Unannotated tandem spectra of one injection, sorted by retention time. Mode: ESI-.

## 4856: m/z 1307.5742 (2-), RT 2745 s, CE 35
|m/z|intensité|
|---|---|
|1688.645|82|
|1687.696|58|
|1293.198|116|
|1290.457|239|
|1289.789|66|
|1286.088|271|
|1284.873|127|
|1284.049|229|
|1277.129|86|
|1275.004|77|
|1262.122|87|
|1224.165|999|
|1215.797|154|
|1214.992|143|
|1209.074|384|
|1206.506|328|
|1201.954|145|
|1200.157|52|
|1187.167|82|
|1090.415|63|
|1054.972|81|
|1046.097|66|

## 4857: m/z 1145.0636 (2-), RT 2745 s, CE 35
|m/z|intensité|
|---|---|
|1790.961|202|
|1757.925|257|
|1446.826|276|
|1376.742|262|
|1130.852|381|
|1130.180|683|
|1128.109|234|
|1127.306|900|
|1124.872|423|
|1124.133|438|
|1122.114|240|
|1121.353|999|
|1112.374|316|
|1025.153|173|
|951.734|879|
|942.732|236|
|934.229|182|
|896.232|396|
|887.542|359|
|878.569|260|
|825.769|176|
|482.306|275|

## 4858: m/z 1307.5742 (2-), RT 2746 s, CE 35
|m/z|intensité|
|---|---|
|1524.785|67|
|1292.446|96|
|1289.716|324|
|1285.733|151|
|1284.209|80|
|1283.602|425|
|1277.415|84|
|1276.518|149|
|1261.548|128|
|1223.601|999|
|1214.925|159|
|1208.853|299|
|1206.074|79|
|1201.638|152|
|1200.184|74|
|1193.233|113|
|1177.529|139|
|1170.655|93|
|1169.017|77|
|1072.308|67|
|1054.578|71|
|985.407|267|

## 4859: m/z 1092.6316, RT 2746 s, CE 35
|m/z|intensité|
|---|---|
|1075.695|999|
|1050.765|475|
|999.583|41|
|975.648|145|
|958.547|109|
|947.094|36|
|766.468|456|
|748.560|265|
|740.430|190|
|724.516|30|
|683.546|237|
|652.361|88|
|634.513|44|
|610.299|28|
|586.369|28|
|570.319|32|
|527.666|28|
|522.449|61|
|505.462|93|
|480.548|26|
|439.238|230|
|414.159|36|

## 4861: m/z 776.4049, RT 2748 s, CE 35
|m/z|intensité|
|---|---|
|759.669|13|
|758.369|526|
|740.350|10|
|714.626|22|
|645.284|22|
|617.283|16|
|601.466|26|
|534.363|11|
|531.276|18|
|500.729|14|
|482.442|999|
|421.273|174|
|420.361|14|
|371.353|18|
|369.287|18|
|354.348|58|
|307.160|17|
|275.080|16|
|241.066|54|

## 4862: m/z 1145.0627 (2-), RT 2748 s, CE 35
|m/z|intensité|
|---|---|
|1789.858|212|
|1757.856|222|
|1447.768|182|
|1377.671|252|
|1376.711|294|
|1136.228|234|
|1130.310|999|
|1127.367|985|
|1124.308|728|
|1121.420|777|
|1115.421|342|
|1079.374|167|
|1070.977|215|
|952.190|399|
|951.521|310|
|943.100|206|
|896.550|163|
|895.849|278|
|888.011|214|
|872.236|148|
|514.472|154|
|482.432|190|

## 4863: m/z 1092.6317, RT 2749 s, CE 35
|m/z|intensité|
|---|---|
|1075.699|999|
|1050.722|450|
|1025.674|22|
|995.663|55|
|975.624|84|
|953.673|31|
|947.218|40|
|863.169|70|
|834.454|32|
|766.506|430|
|749.502|43|
|748.468|72|
|740.515|145|
|683.381|155|
|652.414|194|
|635.384|33|
|522.486|37|
|505.602|23|
|504.472|46|
|440.201|26|
|439.290|86|
|410.212|27|

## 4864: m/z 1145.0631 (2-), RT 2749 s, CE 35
|m/z|intensité|
|---|---|
|1775.733|93|
|1677.877|110|
|1446.614|202|
|1376.817|255|
|1130.274|364|
|1127.193|999|
|1124.273|399|
|1121.120|526|
|1115.215|236|
|1112.071|222|
|1109.964|136|
|1070.553|328|
|1024.689|142|
|951.584|268|
|943.092|112|
|927.620|99|
|895.952|407|
|887.641|112|
|878.755|163|
|872.061|204|
|833.084|100|
|826.622|181|

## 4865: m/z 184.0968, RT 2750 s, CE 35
|m/z|intensité|
|---|---|
|166.056|117|
|140.017|999|
|138.112|108|

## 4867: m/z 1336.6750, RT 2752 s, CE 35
|m/z|intensité|
|---|---|
|1319.650|527|
|1318.623|332|
|1302.630|53|
|1301.642|57|
|1205.618|78|
|1166.530|58|
|1161.595|102|
|1092.583|119|
|995.414|233|
|977.507|32|
|941.543|44|
|924.595|54|
|923.490|999|
|906.268|57|
|849.477|703|
|812.567|70|
|793.285|31|
|752.661|97|
|582.404|86|
|565.226|48|
|486.493|60|
|468.314|152|

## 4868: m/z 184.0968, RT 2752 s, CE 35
|m/z|intensité|
|---|---|
|166.093|113|
|140.086|999|
|138.025|141|
|122.990|10|

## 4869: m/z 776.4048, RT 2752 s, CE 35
|m/z|intensité|
|---|---|
|758.449|544|
|714.536|55|
|712.694|10|
|645.411|75|
|642.750|15|
|601.630|45|
|592.665|11|
|569.585|14|
|550.942|15|
|534.390|10|
|531.273|24|
|500.262|30|
|482.445|999|
|438.433|13|
|421.333|103|
|404.474|15|
|403.430|33|
|354.335|30|
|351.277|18|
|275.693|11|
|255.006|17|

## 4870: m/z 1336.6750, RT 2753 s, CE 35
|m/z|intensité|
|---|---|
|1320.682|388|
|1319.590|906|
|1318.617|341|
|1301.481|70|
|1274.664|41|
|1205.497|64|
|1167.460|55|
|1166.566|116|
|1092.469|90|
|996.462|46|
|995.491|154|
|941.469|65|
|924.609|425|
|923.512|999|
|907.502|68|
|906.582|52|
|905.753|88|
|850.578|245|
|849.461|482|
|752.530|81|
|468.265|180|
|436.354|48|

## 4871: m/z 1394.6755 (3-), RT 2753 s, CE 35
|m/z|intensité|
|---|---|
|1977.377|117|
|1970.972|999|
|1850.040|55|
|1380.398|288|
|1379.351|46|
|1378.689|86|
|1374.460|880|
|1368.324|294|
|1365.903|66|
|1365.047|131|
|1362.294|54|
|1359.834|105|
|1352.451|37|
|1351.650|78|
|1340.910|80|
|1329.463|86|
|1310.694|41|
|1305.368|51|
|1300.443|65|
|1280.119|46|
|1244.167|58|
|1189.755|47|

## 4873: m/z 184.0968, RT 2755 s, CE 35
|m/z|intensité|
|---|---|
|166.087|23|
|140.029|200|
|138.082|22|
|73.865|999|

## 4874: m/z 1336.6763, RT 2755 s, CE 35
|m/z|intensité|
|---|---|
|1319.661|808|
|1318.602|491|
|1302.534|32|
|1301.617|75|
|1300.630|30|
|1205.526|96|
|1166.658|95|
|1161.804|67|
|1092.481|80|
|995.609|139|
|941.498|35|
|923.570|999|
|922.814|32|
|906.452|128|
|850.328|35|
|849.435|527|
|812.446|57|
|792.315|41|
|752.657|142|
|679.420|74|
|582.566|73|
|468.310|87|

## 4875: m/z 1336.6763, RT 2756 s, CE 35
|m/z|intensité|
|---|---|
|1320.702|304|
|1319.504|765|
|1318.580|354|
|1302.579|45|
|1301.685|52|
|1166.673|92|
|1162.645|85|
|1161.627|61|
|1092.533|126|
|995.452|139|
|941.443|59|
|924.518|388|
|923.494|999|
|906.441|97|
|850.521|182|
|849.494|542|
|810.463|52|
|752.548|159|
|583.341|60|
|582.409|112|
|468.382|178|
|436.212|68|

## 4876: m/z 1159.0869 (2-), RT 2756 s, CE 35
|m/z|intensité|
|---|---|
|1845.092|127|
|1843.830|178|
|1774.916|130|
|1773.865|181|
|1421.635|96|
|1420.545|173|
|1402.743|169|
|1144.306|547|
|1142.214|182|
|1141.325|999|
|1138.126|444|
|1135.745|625|
|1135.059|554|
|1133.101|116|
|1129.274|353|
|1126.308|605|
|1086.767|98|
|1086.078|214|
|1077.323|598|
|1062.112|133|
|880.615|92|
|879.645|360|

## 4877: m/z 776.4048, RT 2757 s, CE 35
|m/z|intensité|
|---|---|
|759.357|29|
|758.435|724|
|740.648|11|
|729.612|10|
|714.702|35|
|645.685|60|
|617.839|49|
|613.865|26|
|601.570|85|
|549.615|16|
|514.688|38|
|504.303|14|
|482.373|999|
|421.177|110|
|420.234|47|
|406.336|48|
|371.314|17|
|369.076|74|
|354.424|57|
|255.122|33|
|237.288|23|

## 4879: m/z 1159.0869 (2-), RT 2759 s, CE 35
|m/z|intensité|
|---|---|
|1844.908|83|
|1843.947|107|
|1420.524|108|
|1402.930|58|
|1144.746|226|
|1144.061|204|
|1142.521|60|
|1141.457|999|
|1138.321|326|
|1135.401|621|
|1129.697|123|
|1128.938|146|
|1126.332|378|
|1094.957|109|
|1086.193|313|
|1077.406|496|
|1068.479|122|
|1062.248|99|
|1037.300|138|
|921.622|71|
|880.575|62|
|879.564|224|

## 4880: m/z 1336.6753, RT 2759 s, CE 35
|m/z|intensité|
|---|---|
|1319.575|765|
|1318.542|484|
|1301.666|93|
|1264.510|37|
|1205.507|51|
|1188.785|31|
|1166.455|29|
|1161.614|82|
|1149.757|30|
|1092.544|37|
|995.510|115|
|977.453|42|
|941.547|51|
|923.501|999|
|906.458|73|
|905.361|65|
|849.585|595|
|812.460|121|
|752.497|124|
|582.374|52|
|468.354|49|
|436.209|87|

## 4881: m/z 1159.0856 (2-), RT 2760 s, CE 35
|m/z|intensité|
|---|---|
|1843.852|151|
|1825.725|77|
|1773.931|311|
|1402.552|126|
|1144.129|773|
|1141.258|999|
|1138.744|98|
|1138.144|407|
|1135.257|968|
|1129.039|96|
|1128.148|88|
|1126.308|332|
|1114.215|132|
|1094.904|200|
|1085.548|125|
|1077.764|102|
|1077.157|506|
|1068.100|120|
|1022.217|76|
|978.545|81|
|912.431|83|
|879.623|395|

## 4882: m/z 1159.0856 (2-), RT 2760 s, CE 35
|m/z|intensité|
|---|---|
|1845.113|143|
|1843.989|130|
|1774.021|163|
|1420.589|150|
|1402.644|145|
|1144.500|592|
|1141.818|999|
|1141.081|276|
|1138.361|321|
|1136.287|269|
|1135.449|729|
|1129.528|353|
|1126.472|363|
|1120.976|113|
|1095.116|177|
|1086.372|241|
|1078.286|167|
|1077.373|585|
|1062.280|127|
|921.736|128|
|880.681|126|
|879.674|315|

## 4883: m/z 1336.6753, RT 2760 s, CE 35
|m/z|intensité|
|---|---|
|1320.738|325|
|1319.732|620|
|1318.692|722|
|1284.482|57|
|1206.716|115|
|1205.756|153|
|1161.677|56|
|1092.571|84|
|996.651|88|
|995.514|223|
|978.450|140|
|924.611|493|
|923.486|999|
|906.391|89|
|905.547|80|
|850.573|346|
|849.475|571|
|810.666|65|
|752.528|199|
|583.135|59|
|468.232|156|
|436.146|90|

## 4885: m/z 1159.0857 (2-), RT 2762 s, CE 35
|m/z|intensité|
|---|---|
|1843.945|117|
|1421.620|112|
|1420.555|181|
|1402.594|133|
|1144.624|381|
|1141.897|999|
|1141.169|762|
|1138.501|421|
|1135.848|586|
|1135.175|927|
|1132.360|162|
|1129.439|316|
|1126.374|331|
|1114.525|149|
|1094.893|171|
|1086.549|373|
|1077.737|436|
|1077.045|271|
|1068.385|130|
|1053.732|106|
|880.569|278|
|879.677|351|

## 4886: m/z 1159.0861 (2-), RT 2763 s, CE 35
|m/z|intensité|
|---|---|
|1843.953|103|
|1773.873|141|
|1420.467|111|
|1402.384|116|
|1144.074|124|
|1141.310|999|
|1138.046|162|
|1135.738|93|
|1135.132|659|
|1132.723|94|
|1132.006|110|
|1129.171|254|
|1126.370|232|
|1094.520|102|
|1085.998|139|
|1077.729|142|
|1077.106|310|
|1068.202|81|
|1062.255|101|
|1036.984|116|
|886.735|78|
|879.630|302|

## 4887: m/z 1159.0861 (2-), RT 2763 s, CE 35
|m/z|intensité|
|---|---|
|1774.787|147|
|1421.665|140|
|1145.206|191|
|1144.305|454|
|1142.770|151|
|1141.725|980|
|1139.023|130|
|1138.344|259|
|1136.159|439|
|1135.527|999|
|1129.368|332|
|1126.763|450|
|1118.257|136|
|1086.836|240|
|1085.879|130|
|1078.083|311|
|1077.368|212|
|1069.236|108|
|1038.452|106|
|1037.658|156|
|880.612|195|
|879.594|367|

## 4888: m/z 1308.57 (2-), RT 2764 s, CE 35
|m/z|intensité|
|---|---|
|1688.964|117|
|1293.136|156|
|1290.134|652|
|1286.484|134|
|1284.724|236|
|1284.120|255|
|1279.053|119|
|1277.198|108|
|1275.102|228|
|1247.986|93|
|1224.014|999|
|1216.186|211|
|1215.064|809|
|1209.796|100|
|1209.071|282|
|1206.282|196|
|1201.849|99|
|1200.182|303|
|1197.358|159|
|1170.569|170|
|1162.612|85|
|927.297|90|

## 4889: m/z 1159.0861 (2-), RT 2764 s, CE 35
|m/z|intensité|
|---|---|
|1776.020|109|
|1774.963|141|
|1145.102|446|
|1143.056|137|
|1142.342|999|
|1139.156|388|
|1136.876|231|
|1136.182|808|
|1130.218|265|
|1129.548|240|
|1127.114|429|
|1095.784|119|
|1087.614|160|
|1080.461|135|
|1078.126|284|
|1066.212|114|
|1063.210|267|
|1037.901|150|
|922.533|149|
|887.685|177|
|880.667|194|
|879.832|129|

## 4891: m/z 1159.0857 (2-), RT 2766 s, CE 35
|m/z|intensité|
|---|---|
|1844.094|335|
|1420.413|215|
|1402.796|297|
|1144.157|822|
|1141.692|978|
|1141.072|990|
|1137.636|372|
|1134.999|969|
|1132.119|176|
|1127.721|154|
|1126.292|253|
|1123.033|205|
|1120.431|213|
|1117.880|177|
|1109.825|171|
|1092.347|199|
|1076.998|999|
|1053.273|168|
|1037.383|547|
|921.743|193|
|879.613|632|
|508.078|205|

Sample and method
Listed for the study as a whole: food metagenome, blank sample
Acquired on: LTQ-FT (Thermo Fisher Scientific)
Sample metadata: food: Liquid milk; organism: food metagenome
Project: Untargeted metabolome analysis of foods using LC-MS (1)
